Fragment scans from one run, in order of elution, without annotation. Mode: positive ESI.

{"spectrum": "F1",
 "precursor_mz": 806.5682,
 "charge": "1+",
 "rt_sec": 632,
 "ms2": [[806.568,100],[184.070,5]]}

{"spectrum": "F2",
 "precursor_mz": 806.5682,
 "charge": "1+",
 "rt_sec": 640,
 "ms2": [[806.567,100],[184.071,5]]}

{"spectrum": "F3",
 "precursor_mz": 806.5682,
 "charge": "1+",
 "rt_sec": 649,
 "ms2": [[806.569,100],[184.073,6]]}

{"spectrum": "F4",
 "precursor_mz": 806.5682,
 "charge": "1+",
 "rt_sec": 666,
 "ms2": [[806.567,100],[184.073,7]]}

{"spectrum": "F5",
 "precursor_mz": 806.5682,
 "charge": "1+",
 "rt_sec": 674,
 "ms2": [[806.568,100],[184.072,5]]}

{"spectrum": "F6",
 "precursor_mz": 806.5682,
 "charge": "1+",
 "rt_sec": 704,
 "ms2": [[806.567,100],[184.074,4]]}

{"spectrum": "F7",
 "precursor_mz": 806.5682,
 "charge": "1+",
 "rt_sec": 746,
 "ms2": [[806.568,100],[184.073,8]]}

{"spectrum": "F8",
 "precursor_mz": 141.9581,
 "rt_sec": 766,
 "ms2": [[129.055,36],[127.048,14],[117.059,25],[115.052,37],[113.990,13],[113.957,10],[112.060,32],[103.954,100],[101.929,34],[100.940,33]]}

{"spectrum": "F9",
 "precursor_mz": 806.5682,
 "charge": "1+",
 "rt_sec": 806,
 "ms2": [[806.569,100],[184.073,6]]}

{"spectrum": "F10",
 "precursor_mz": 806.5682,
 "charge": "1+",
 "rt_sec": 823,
 "ms2": [[806.568,100],[184.071,8]]}

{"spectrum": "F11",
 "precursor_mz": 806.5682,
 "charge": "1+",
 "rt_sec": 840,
 "ms2": [[806.568,100],[184.071,6]]}

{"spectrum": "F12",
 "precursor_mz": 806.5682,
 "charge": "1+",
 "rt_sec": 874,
 "ms2": [[806.568,100],[184.069,6]]}

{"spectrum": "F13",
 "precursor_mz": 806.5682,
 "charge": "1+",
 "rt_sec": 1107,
 "ms2": [[806.568,100],[184.072,5]]}

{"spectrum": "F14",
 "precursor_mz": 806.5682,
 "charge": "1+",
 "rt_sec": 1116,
 "ms2": [[806.568,100],[184.071,6]]}

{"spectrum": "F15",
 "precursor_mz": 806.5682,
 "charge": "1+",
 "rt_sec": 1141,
 "ms2": [[806.569,100],[184.073,6]]}

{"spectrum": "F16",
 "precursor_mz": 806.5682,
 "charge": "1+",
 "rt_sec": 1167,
 "ms2": [[806.567,100],[184.075,7]]}

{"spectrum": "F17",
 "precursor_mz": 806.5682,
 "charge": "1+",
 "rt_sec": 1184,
 "ms2": [[806.569,100],[184.072,6]]}

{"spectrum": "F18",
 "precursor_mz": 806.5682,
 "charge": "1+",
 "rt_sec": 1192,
 "ms2": [[806.568,100],[184.073,6]]}

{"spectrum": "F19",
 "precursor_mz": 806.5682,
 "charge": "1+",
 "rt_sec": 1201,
 "ms2": [[806.567,100],[184.073,7]]}

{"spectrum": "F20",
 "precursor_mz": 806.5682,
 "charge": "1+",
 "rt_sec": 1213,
 "ms2": [[806.569,100],[184.074,6]]}

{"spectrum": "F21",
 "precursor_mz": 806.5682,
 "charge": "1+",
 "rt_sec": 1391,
 "ms2": [[806.567,100],[184.073,7]]}

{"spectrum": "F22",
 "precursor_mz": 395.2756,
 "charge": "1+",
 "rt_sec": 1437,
 "ms2": [[395.276,100],[391.142,12],[377.166,14],[276.096,11],[252.832,12],[229.030,16],[226.063,16],[113.053,19],[109.106,18],[105.070,13]]}

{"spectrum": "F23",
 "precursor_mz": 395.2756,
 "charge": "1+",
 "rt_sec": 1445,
 "ms2": [[395.277,100],[379.302,16],[377.167,17],[321.202,20],[319.168,20],[234.038,16],[223.078,20],[179.046,19],[135.077,21],[123.114,31]]}

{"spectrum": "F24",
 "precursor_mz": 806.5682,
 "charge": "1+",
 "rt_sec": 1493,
 "ms2": [[806.568,100],[184.074,6]]}

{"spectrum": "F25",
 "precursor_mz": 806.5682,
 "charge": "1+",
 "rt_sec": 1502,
 "ms2": [[806.568,100],[184.072,5]]}

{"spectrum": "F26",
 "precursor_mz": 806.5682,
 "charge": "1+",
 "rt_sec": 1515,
 "ms2": [[806.568,100],[184.073,7]]}

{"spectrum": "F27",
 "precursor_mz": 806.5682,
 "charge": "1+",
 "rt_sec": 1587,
 "ms2": [[806.568,100],[184.072,8]]}

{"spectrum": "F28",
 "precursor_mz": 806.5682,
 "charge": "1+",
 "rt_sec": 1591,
 "ms2": [[806.568,100],[184.074,7]]}

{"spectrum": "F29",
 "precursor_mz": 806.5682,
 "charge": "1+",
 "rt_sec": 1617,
 "ms2": [[806.570,100],[184.073,9]]}

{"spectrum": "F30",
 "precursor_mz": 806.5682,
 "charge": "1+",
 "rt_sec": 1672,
 "ms2": [[806.567,100],[184.069,4]]}

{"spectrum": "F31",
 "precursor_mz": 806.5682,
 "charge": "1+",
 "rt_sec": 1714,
 "ms2": [[806.567,100],[184.073,6]]}

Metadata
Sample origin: Homo sapiens
Instrument: 6520 Quadrupole Time-of-Flight LC/MS
Preparation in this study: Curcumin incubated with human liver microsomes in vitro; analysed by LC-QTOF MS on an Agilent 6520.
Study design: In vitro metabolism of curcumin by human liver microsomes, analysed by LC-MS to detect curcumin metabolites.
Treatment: curcumin
Setting: in vitro incubation
Material: human liver microsomes
Study: curcumin metabolite by human liver microsomes in vitro
MassIVE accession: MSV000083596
